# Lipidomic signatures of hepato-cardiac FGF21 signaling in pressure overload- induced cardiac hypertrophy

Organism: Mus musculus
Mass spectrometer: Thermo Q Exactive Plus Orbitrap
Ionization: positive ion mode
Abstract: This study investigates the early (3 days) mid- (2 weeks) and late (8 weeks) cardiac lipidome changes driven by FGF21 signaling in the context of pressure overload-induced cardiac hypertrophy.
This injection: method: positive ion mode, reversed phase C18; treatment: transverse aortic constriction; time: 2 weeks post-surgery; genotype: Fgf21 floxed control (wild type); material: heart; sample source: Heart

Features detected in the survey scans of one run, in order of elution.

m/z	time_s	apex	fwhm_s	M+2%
468.389	494	1.0e5	28	-
655.566	495	3.0e5	8	-
566.288	495	2.2e5	10	-
832.564	495	1.3e5	9	-
425.490	495	8.1e4	14	-
892.653	497	7.4e5	28	-
779.614	497	4.6e5	7	-
584.298	497	4.1e5	9	-
851.586	497	3.8e5	8	-
906.605	497	2.7e5	6	-
1490.056	497	2.1e5	4	-
746.510	497	1.8e5	4	-
781.556	497	1.6e5	19	-
283.174	497	1.4e5	34	-
806.606	498	1.6e6	7	-
629.550	498	6.5e5	8	-
385.273	498	4.8e5	16	-
674.511	498	4.5e5	7	-
484.281	499	3.7e5	18	-
390.310	499	3.5e5	8	-
1448.043	501	4.5e5	11	-
208.770	502	6.4e5	9	-
502.292	502	3.8e5	11	-
833.808	504	9.4e5	19	-
833.581	504	5.3e5	14	-
208.522	504	4.1e5	13	-
226.119	504	2.9e5	15	-
1455.123	504	2.2e5	9	-
833.604	505	9.5e5	11	-
818.570	505	4.0e5	11	-
583.508	505	2.6e5	16	-
195.139	505	2.2e5	7	-
209.024	506	4.8e5	11	-
195.545	508	5.0e5	14	-
208.771	509	9.5e5	7	-
195.659	509	2.3e5	7	-
1458.086	511	6.8e5	13	-
780.591	511	5.1e5	13	-
609.524	511	4.4e5	10	-
195.546	513	8.9e5	10	-
